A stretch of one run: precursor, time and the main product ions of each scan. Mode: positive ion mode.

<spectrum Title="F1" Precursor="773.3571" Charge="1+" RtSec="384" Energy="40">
<productMz>245.063 289.051 299.109 300.978 398.241 507.293 773.353</productMz>
<abundance>2 2 2 3 100 4 10</abundance>
</spectrum>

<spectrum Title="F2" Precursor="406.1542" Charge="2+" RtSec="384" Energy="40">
<productMz>56.966 69.034 98.976 105.070 106.074 110.976 119.086 121.065 122.013 124.991 143.002 144.026 166.039 185.012 203.023 226.067 226.569 257.033 286.096 286.598 346.125 346.627</productMz>
<abundance>4 4 14 92 9 5 5 9 8 10 10 23 30 10 8 42 7 5 100 26 38 13</abundance>
</spectrum>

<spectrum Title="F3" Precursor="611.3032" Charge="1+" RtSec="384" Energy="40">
<productMz>62.966 67.920 67.924 84.921 211.931 213.830 213.854 245.063 287.785 289.053 300.958 309.710 345.242 363.251 567.310 574.878 611.301</productMz>
<abundance>2 2 2 2 2 3 32 13 2 29 8 2 11 16 16 2 100</abundance>
</spectrum>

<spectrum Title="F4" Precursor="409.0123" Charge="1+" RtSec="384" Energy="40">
<productMz>289.104</productMz>
<abundance>100</abundance>
</spectrum>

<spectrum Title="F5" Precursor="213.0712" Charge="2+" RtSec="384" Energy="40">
<productMz>56.966 57.034 84.960 91.055 93.070 98.976 107.026 110.976 116.986 121.065 122.068 128.986 140.031 143.001 153.039 155.001 157.101 158.996 162.044 169.052 173.012 181.050</productMz>
<abundance>36 9 7 7 42 25 14 19 6 100 6 14 11 6 21 6 6 13 23 5 12 8</abundance>
</spectrum>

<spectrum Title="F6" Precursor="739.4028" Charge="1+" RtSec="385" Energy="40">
<productMz>63.061 122.918 252.096 300.950 409.160 550.050 711.562 739.403</productMz>
<abundance>23 21 23 100 70 27 31 42</abundance>
</spectrum>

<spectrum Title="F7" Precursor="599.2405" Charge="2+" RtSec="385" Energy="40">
<productMz>90.152 95.086 105.070 109.994 143.002 144.025 166.039 206.144 214.484 214.507 214.527 214.547 214.571 226.068 286.096 286.597 300.934 300.979 346.125 406.152 425.053 567.365</productMz>
<abundance>16 32 100 17 16 27 45 19 21 59 98 68 25 29 61 21 32 61 71 47 19 31</abundance>
</spectrum>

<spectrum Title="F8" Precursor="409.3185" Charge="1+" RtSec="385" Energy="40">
<productMz>300.980</productMz>
<abundance>100</abundance>
</spectrum>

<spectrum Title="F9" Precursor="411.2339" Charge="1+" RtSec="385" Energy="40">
<productMz>411.039 411.168 411.224 411.270</productMz>
<abundance>1 100 3 1</abundance>
</spectrum>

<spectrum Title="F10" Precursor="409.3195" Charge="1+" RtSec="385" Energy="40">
<productMz>214.517 300.974</productMz>
<abundance>100 27</abundance>
</spectrum>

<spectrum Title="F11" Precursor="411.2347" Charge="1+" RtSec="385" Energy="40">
<productMz>411.168 411.226 411.268 411.354</productMz>
<abundance>100 4 1 1</abundance>
</spectrum>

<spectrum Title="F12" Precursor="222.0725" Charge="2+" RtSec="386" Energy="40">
<productMz>56.965 58.066 59.069 59.694 62.445 78.164 81.070 84.960 90.977 93.070 94.074 95.086 107.085 121.065 149.079 162.091 187.150 209.011 213.400 225.043 227.023 300.964</productMz>
<abundance>6 38 9 4 5 4 4 4 10 10 4 4 4 14 4 4 4 9 69 100 10 18</abundance>
</spectrum>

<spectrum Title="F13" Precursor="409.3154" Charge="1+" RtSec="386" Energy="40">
<productMz>213.851 213.876 289.104 300.965</productMz>
<abundance>14 100 21 32</abundance>
</spectrum>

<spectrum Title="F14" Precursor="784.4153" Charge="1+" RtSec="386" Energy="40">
<productMz>56.028 124.937 184.074 198.974 300.977 398.239 427.323 461.203 461.330 769.642</productMz>
<abundance>6 44 13 7 13 31 5 100 5 7</abundance>
</spectrum>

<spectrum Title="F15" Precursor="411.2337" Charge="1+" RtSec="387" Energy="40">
<productMz>109.065 214.931 214.958</productMz>
<abundance>59 100 63</abundance>
</spectrum>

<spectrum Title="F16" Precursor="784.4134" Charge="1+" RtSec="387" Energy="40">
<productMz>124.938 142.948 184.074 215.939 300.954 300.988 398.242 461.203 501.080 504.910</productMz>
<abundance>58 9 17 48 10 5 22 100 5 5</abundance>
</spectrum>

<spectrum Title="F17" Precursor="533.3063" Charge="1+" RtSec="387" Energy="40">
<productMz>62.982 64.978 81.070 103.014 145.024 147.003 151.838 207.024 214.887 300.952 300.987 349.273 389.263 451.298 487.203 501.316 533.313</productMz>
<abundance>12 23 5 29 12 52 4 18 46 10 7 7 14 7 5 15 100</abundance>
</spectrum>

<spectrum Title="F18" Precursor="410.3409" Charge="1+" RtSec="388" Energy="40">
<productMz>300.980</productMz>
<abundance>100</abundance>
</spectrum>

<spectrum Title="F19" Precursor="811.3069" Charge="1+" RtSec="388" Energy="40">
<productMz>114.857 221.130 300.940 300.985 351.777 709.837</productMz>
<abundance>27 27 99 100 27 68</abundance>
</spectrum>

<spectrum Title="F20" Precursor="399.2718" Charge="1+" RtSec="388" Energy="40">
<productMz>70.066 214.930 214.956 381.310</productMz>
<abundance>87 76 96 100</abundance>
</spectrum>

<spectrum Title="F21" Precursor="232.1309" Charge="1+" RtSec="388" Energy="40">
<productMz>53.039 56.965 69.070 75.044 84.960 89.023 91.055 99.017 103.039 119.049 134.105 157.101 174.129 201.006 204.086 205.075 223.086 232.131</productMz>
<abundance>1 2 1 4 2 2 1 1 1 1 1 1 2 1 2 3 2 100</abundance>
</spectrum>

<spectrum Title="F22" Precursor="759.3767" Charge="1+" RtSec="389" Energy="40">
<productMz>60.082 71.074 86.097 125.000 184.074 185.043 185.077 245.063 289.052 300.954 493.313 511.322 715.384 759.378</productMz>
<abundance>3 3 19 14 100 4 8 4 5 3 6 2 3 22</abundance>
</spectrum>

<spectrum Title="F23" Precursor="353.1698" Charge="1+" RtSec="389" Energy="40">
<productMz>214.260 274.978 300.955 335.158 353.172</productMz>
<abundance>33 7 9 12 100</abundance>
</spectrum>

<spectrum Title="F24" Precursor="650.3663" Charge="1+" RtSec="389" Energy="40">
<productMz>64.978 88.963 130.136 191.044 215.234 215.261 266.737 300.969 409.163</productMz>
<abundance>15 11 13 13 54 100 12 39 34</abundance>
</spectrum>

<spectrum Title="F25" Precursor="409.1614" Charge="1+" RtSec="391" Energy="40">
<productMz>300.956 409.162</productMz>
<abundance>1 100</abundance>
</spectrum>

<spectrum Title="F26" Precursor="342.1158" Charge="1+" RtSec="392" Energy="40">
<productMz>55.055 56.965 58.066 67.055 70.011 79.055 81.070 84.960 93.070 95.086 100.076 105.070 129.071 145.064 164.071 181.050 206.120 259.972 300.962 324.259 325.289 342.116</productMz>
<abundance>2 1 1 1 1 1 2 1 1 2 1 1 1 1 1 3 1 1 2 1 1 100</abundance>
</spectrum>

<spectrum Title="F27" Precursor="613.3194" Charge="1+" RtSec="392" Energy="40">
<productMz>61.953 64.978 185.042 203.052 214.915 227.052 229.033 245.063 275.704 289.052 300.971 321.691 347.256 365.265 433.246 439.267 463.502 506.771 527.319 569.329 595.305 613.316</productMz>
<abundance>1 1 2 2 14 1 2 11 1 37 4 1 6 8 1 1 1 1 1 10 4 100</abundance>
</spectrum>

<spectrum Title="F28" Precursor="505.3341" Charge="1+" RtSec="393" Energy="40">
<productMz>64.978 86.992 90.964 140.069 193.083 213.979 233.971 300.938 300.980 505.336</productMz>
<abundance>1 1 1 1 1 10 1 1 2 100</abundance>
</spectrum>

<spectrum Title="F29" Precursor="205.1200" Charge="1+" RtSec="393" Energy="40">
<productMz>58.066 87.044 90.977 93.070 105.070 107.086 108.081 117.070 145.064 145.101 146.060 159.117 177.092 177.128 177.957 187.112 187.149 188.070 191.973</productMz>
<abundance>100 2 4 2 2 2 3 4 2 3 11 4 2 2 4 3 2 10 4</abundance>
</spectrum>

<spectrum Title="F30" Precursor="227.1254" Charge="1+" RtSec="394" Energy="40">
<productMz>71.050 90.977 158.964 227.126</productMz>
<abundance>2 100 19 28</abundance>
</spectrum>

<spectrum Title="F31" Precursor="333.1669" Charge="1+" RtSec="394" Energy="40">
<productMz>56.965 135.003 224.125 277.105 288.269 297.180 300.959 315.194 316.197 316.262 333.166</productMz>
<abundance>1 2 1 2 1 1 2 12 1 5 100</abundance>
</spectrum>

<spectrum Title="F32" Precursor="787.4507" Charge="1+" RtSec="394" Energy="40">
<productMz>124.999 141.050 184.073 215.172 215.199 300.972 409.163 462.509</productMz>
<abundance>12 12 23 100 27 32 78 12</abundance>
</spectrum>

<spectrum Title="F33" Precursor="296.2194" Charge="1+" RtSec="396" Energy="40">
<productMz>264.194 283.030 296.224</productMz>
<abundance>62 20 100</abundance>
</spectrum>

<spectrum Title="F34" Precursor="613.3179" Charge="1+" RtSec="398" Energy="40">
<productMz>78.031 83.904 216.075 216.100 245.063 289.052 300.964 347.255 365.266 527.310 569.327 595.308 604.100 613.313</productMz>
<abundance>3 3 8 23 6 30 11 8 8 5 10 6 3 100</abundance>
</spectrum>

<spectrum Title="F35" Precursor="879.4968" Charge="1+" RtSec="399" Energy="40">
<productMz>124.938 142.948 235.952 268.980 286.954 286.990 300.977 305.002 461.203 658.538 728.773 879.496</productMz>
<abundance>7 4 2 6 4 100 3 4 5 2 3 46</abundance>
</spectrum>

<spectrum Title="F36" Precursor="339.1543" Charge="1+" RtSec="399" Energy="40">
<productMz>56.965 62.982 69.070 70.065 77.969 81.070 95.086 109.065 127.075 144.999 148.994 163.009 181.020 214.210 214.236 266.125 300.969 307.188 310.272 311.047 329.058 339.153</productMz>
<abundance>3 72 3 3 3 3 4 3 2 3 2 7 5 4 13 4 4 10 3 15 6 100</abundance>
</spectrum>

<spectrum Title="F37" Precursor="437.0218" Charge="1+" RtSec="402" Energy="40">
<productMz>214.902 303.121</productMz>
<abundance>100 96</abundance>
</spectrum>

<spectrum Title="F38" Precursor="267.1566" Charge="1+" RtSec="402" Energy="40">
<productMz>56.966 81.070 93.071 95.086 105.070 107.086 121.064 135.080 136.062 147.983 165.994 184.004 203.039 221.049 235.167 239.031 239.059 240.063 253.075 257.070 258.073 267.156</productMz>
<abundance>10 2 2 1 2 2 2 2 5 4 4 2 2 6 2 1 50 3 6 24 2 100</abundance>
</spectrum>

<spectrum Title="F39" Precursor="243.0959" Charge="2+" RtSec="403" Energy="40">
<productMz>56.965 98.976 107.086 110.976 114.033 119.086 128.986 135.080 136.084 140.986 147.038 155.002 158.996 160.046 160.548 169.051 169.553 173.012 176.059 227.083 227.584 236.088</productMz>
<abundance>26 28 57 19 10 11 11 100 9 9 13 10 11 59 9 71 11 10 10 43 11 13</abundance>
</spectrum>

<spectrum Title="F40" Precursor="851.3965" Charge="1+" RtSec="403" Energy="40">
<productMz>254.303 300.969 311.977 422.251 437.193 449.011 709.658</productMz>
<abundance>10 83 9 9 100 14 26</abundance>
</spectrum>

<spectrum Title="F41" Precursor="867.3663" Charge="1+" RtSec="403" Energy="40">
<productMz>178.957 206.116 300.941 300.982 453.165 625.243 638.203 710.301</productMz>
<abundance>25 27 62 100 71 30 30 41</abundance>
</spectrum>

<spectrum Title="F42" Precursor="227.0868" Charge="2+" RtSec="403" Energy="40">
<productMz>56.966 84.960 90.977 98.976 107.086 110.976 114.034 128.062 128.986 135.080 143.086 153.070 158.964 160.046 169.052 171.080 173.012 181.064 184.052 185.060 199.040 199.075</productMz>
<abundance>10 4 100 9 24 6 4 11 4 30 8 5 17 11 11 12 4 6 5 4 8 12</abundance>
</spectrum>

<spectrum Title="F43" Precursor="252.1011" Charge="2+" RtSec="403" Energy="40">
<productMz>56.965 57.348 62.413 84.960 87.433 90.976 95.086 98.975 107.086 119.086 135.080 160.046 169.052 206.929 214.195 214.221 227.083 227.586 236.088 300.939 300.978 403.370</productMz>
<abundance>26 11 16 13 10 13 10 26 61 29 89 29 32 14 57 100 44 14 35 22 28 11</abundance>
</spectrum>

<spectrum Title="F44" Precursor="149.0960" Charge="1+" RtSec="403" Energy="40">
<productMz>62.426 77.187 84.960 149.096</productMz>
<abundance>9 7 100 8</abundance>
</spectrum>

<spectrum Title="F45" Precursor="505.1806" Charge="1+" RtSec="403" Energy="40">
<productMz>300.967 437.193 438.196</productMz>
<abundance>3 100 6</abundance>
</spectrum>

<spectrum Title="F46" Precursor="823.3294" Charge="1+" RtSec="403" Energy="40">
<productMz>245.081 300.972 409.128 437.194</productMz>
<abundance>6 23 7 100</abundance>
</spectrum>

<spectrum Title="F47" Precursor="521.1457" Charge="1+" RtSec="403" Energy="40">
<productMz>56.965 57.903 57.906 98.976 119.085 124.952 124.991 143.002 146.973 161.012 164.984 166.963 184.973 192.979 210.989 243.032 261.040 300.943 300.987 377.173 387.074 521.146</productMz>
<abundance>1 2 2 3 1 2 3 4 3 1 2 9 2 28 5 2 2 1 1 10 1 100</abundance>
</spectrum>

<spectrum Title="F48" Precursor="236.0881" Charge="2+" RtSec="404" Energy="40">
<productMz>56.966 62.412 73.047 84.960 86.097 87.100 90.977 91.058 98.976 107.053 107.086 110.976 135.081 136.084 160.047 163.039 169.052 214.270 214.296 221.129 223.064 300.959</productMz>
<abundance>9 9 26 9 29 17 16 10 10 11 43 10 62 10 9 17 13 42 57 24 100 25</abundance>
</spectrum>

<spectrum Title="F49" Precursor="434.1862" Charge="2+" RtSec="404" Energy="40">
<productMz>98.976 107.086 119.086 120.089 122.013 124.991 135.080 143.002 144.026 153.031 160.046 166.039 169.052 185.012 203.023 214.796 233.075 233.577 300.112 300.613 367.148 367.650</productMz>
<abundance>12 5 82 9 5 9 10 8 22 4 4 35 5 10 7 7 31 7 100 27 41 16</abundance>
</spectrum>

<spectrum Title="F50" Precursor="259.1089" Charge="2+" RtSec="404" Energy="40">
<productMz>56.965 98.976 107.086 110.976 119.086 128.986 135.080 140.986 147.038 155.002 158.997 160.046 169.051 169.553 173.012 176.059 227.083 227.584 236.088 236.590 243.096 245.093</productMz>
<abundance>24 28 55 18 15 9 100 10 11 10 11 61 66 9 10 13 95 23 77 19 15 22</abundance>
</spectrum>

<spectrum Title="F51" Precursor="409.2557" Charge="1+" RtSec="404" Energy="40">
<productMz>143.086 171.080 175.039 176.042 181.065 184.053 187.039 189.055 199.040 199.076 215.071 217.086 227.070 227.096 228.073 245.081 246.084 251.067 287.092 309.073 310.077 409.255</productMz>
<abundance>1 1 12 1 1 1 1 1 1 1 1 2 14 1 1 22 2 1 1 15 1 100</abundance>
</spectrum>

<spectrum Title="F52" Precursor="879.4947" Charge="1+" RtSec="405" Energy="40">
<productMz>124.938 142.948 268.983 283.020 286.990 300.802 300.932 300.982 305.000 437.204 461.203 709.710 879.499</productMz>
<abundance>6 4 5 5 100 3 3 7 7 3 6 2 41</abundance>
</spectrum>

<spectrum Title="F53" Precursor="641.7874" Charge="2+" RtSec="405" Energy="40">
<productMz>103.519 114.850 117.247 144.026 145.253 155.030 166.039 217.038 217.064 300.959 367.151 437.194 992.365 1125.278</productMz>
<abundance>16 14 15 19 16 15 20 100 30 38 22 23 17 17</abundance>
</spectrum>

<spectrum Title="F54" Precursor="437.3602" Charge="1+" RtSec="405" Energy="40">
<productMz>300.982 303.121</productMz>
<abundance>58 100</abundance>
</spectrum>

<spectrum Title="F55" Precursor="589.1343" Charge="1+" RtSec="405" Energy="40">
<productMz>57.903 57.906 64.978 98.975 124.991 143.001 146.973 166.963 192.979 210.990 214.230 214.250 214.270 214.960 300.938 300.980 377.173 521.056 521.146 521.237 522.151 589.135</productMz>
<abundance>4 3 4 4 2 3 3 9 34 7 3 8 10 2 3 6 13 3 100 3 6 4</abundance>
</spectrum>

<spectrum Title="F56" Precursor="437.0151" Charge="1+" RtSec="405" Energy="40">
<productMz>214.230 214.271 300.959 303.122</productMz>
<abundance>80 92 55 100</abundance>
</spectrum>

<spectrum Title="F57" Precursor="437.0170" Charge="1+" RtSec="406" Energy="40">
<productMz>300.948 303.121</productMz>
<abundance>67 100</abundance>
</spectrum>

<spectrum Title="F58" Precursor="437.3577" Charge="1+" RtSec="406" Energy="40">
<productMz>300.976 303.121</productMz>
<abundance>53 100</abundance>
</spectrum>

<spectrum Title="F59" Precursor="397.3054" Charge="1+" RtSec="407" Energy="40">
<productMz>55.055 69.071 70.066 81.070 83.086 87.092 88.076 91.055 95.086 119.086 135.080 151.075 163.075 217.232 247.205 275.201 332.258 361.285 362.269 379.295 380.299 397.304</productMz>
<abundance>3 11 39 3 4 14 7 3 3 45 6 9 7 5 3 4 11 16 4 52 5 100</abundance>
</spectrum>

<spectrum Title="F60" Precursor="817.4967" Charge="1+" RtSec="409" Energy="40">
<productMz>77.045 275.774 300.951 321.031 437.196</productMz>
<abundance>12 12 31 15 100</abundance>
</spectrum>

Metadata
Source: Triticum aestivum
Instrument: Thermo Q Exactive HF-X Orbitrap
Extract: 80% methanol
Material: grain
Method: positive polarity, C18
Strain: Zhoumai 22
Run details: cultivar: ZM22; sample source: wheat grains
Data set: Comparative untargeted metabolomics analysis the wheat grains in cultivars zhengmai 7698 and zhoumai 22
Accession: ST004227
